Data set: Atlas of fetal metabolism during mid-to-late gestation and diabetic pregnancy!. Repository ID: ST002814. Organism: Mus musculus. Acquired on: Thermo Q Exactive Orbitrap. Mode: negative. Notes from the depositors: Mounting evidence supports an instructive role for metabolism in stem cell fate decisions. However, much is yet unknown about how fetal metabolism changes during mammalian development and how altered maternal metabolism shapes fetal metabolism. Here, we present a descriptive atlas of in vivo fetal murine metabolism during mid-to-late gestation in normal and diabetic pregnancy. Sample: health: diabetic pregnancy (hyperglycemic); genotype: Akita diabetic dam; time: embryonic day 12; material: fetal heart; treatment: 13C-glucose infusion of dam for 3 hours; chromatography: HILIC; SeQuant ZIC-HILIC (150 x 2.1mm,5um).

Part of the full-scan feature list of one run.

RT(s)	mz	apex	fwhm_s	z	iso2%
1094	707.767	7.6e4	34	-	-
1094	873.376	7.5e4	24	-	-
1094	182.954	7.5e4	160	-	-
1094	613.798	7.3e4	34	1	-
1094	895.365	6.5e4	24	-	-
1094	666.278	6.2e4	34	2	-
1094	813.731	5.9e4	37	-	-
1094	580.310	5.8e4	30	2	-
1094	746.751	5.7e4	24	-	-
1094	817.394	5.1e4	27	-	-
1094	182.938	4.7e4	20	-	-
1094	772.242	4.4e4	27	-	-
1094	886.722	4.3e4	17	-	-
1094	633.292	4.2e4	34	2	-
1094	648.116	4.0e4	14	-	-
1094	683.770	3.8e4	24	-	-
1094	780.757	3.8e4	23	-	-
1094	655.287	3.7e4	27	-	-
1094	732.425	3.6e4	24	-	-
1094	970.677	3.5e4	30	-	-
1094	833.741	3.3e4	24	-	-
1094	972.677	3.3e4	17	-	-
1094	803.068	3.2e4	24	-	-
1094	782.073	3.0e4	24	-	-
1094	767.742	2.9e4	24	-	-
1094	79.863	2.5e4	27	-	-
1094	845.223	2.3e4	27	-	-
1094	73.976	2.2e4	20	-	-
1097	100.972	1.9e5	24	-	-
1097	122.961	1.7e5	17	-	-
1097	100.957	1.1e5	27	-	-
1097	453.848	1.1e5	30	-	-
1097	789.401	1.1e5	30	-	-
1097	754.080	1.0e5	27	-	-
1097	767.411	9.8e4	30	-	-
1097	122.930	9.7e4	23	-	-
1097	732.090	9.2e4	27	-	-
1097	855.723	5.8e4	24	-	-
1097	866.713	5.7e4	34	-	-
1097	100.990	4.6e4	31	-	-
1097	754.415	4.1e4	17	-	-
1097	144.993	3.9e4	44	-	-
1097	295.404	3.8e4	24	-	-
1097	115.000	3.8e4	61	-	-
1097	178.974	3.7e4	224	-	-
1097	727.776	3.0e4	24	-	-
1097	878.206	2.7e4	24	-	-
1097	790.069	2.7e4	20	-	-
1097	966.008	2.2e4	20	-	-
1097	462.867	2.2e4	17	-	-
1097	182.977	1.8e4	31	-	-
1101	188.966	1.6e5	27	-	-
1101	228.968	1.1e5	30	-	-
1101	166.979	8.6e4	27	-	-
1101	190.954	8.5e4	23	-	-
1101	150.961	8.1e4	27	-	-
1101	860.044	7.3e4	24	-	-
1101	143.031	7.3e4	37	-	-
1101	162.981	6.9e4	30	-	-
1101	140.994	6.6e4	30	-	-
1101	184.993	6.3e4	40	-	-
1101	359.890	6.1e4	23	-	-
1101	166.950	6.0e4	20	-	-
1101	99.041	5.2e4	34	-	-
1101	122.960	5.2e4	27	-	-
1101	590.813	5.0e4	34	-	-
1101	188.902	4.8e4	20	-	-
1101	206.981	4.5e4	27	-	-
1101	560.314	4.3e4	34	-	-
1101	122.973	4.2e4	27	-	-
1101	140.971	3.8e4	30	-	-
1101	228.882	3.6e4	17	-	-
1101	294.956	3.5e4	20	-	-
1101	716.786	3.2e4	30	-	-
1101	296.918	3.0e4	23	-	-
1101	272.018	2.9e4	27	-	-
1101	227.014	2.8e4	23	-	-
1101	171.955	2.7e4	17	-	-
1101	774.745	2.6e4	20	-	-
1101	334.961	2.5e4	17	-	-
1101	310.934	2.5e4	17	-	-
1101	400.953	2.5e4	30	-	-
1101	188.917	2.1e4	17	-	-
1101	506.811	2.1e4	24	-	-
1101	661.447	2.0e4	20	-	-
1104	187.954	2.4e5	27	-	-
1104	246.941	2.2e5	20	-	-
1104	356.903	2.1e5	23	-	-
1104	100.995	2.1e5	27	-	-
1104	771.740	1.9e5	34	-	-
1104	182.987	1.8e5	27	-	-
1104	82.973	1.7e5	23	-	-
1104	253.926	1.7e5	23	-	-
1104	343.895	1.6e5	23	-	-
1104	100.981	1.4e5	27	-	-
1104	802.737	1.4e5	30	-	-
1104	124.000	1.3e5	34	-	-
1104	101.011	1.3e5	34	-	-
1104	908.703	1.2e5	34	-	-
1104	204.969	1.1e5	23	-	-
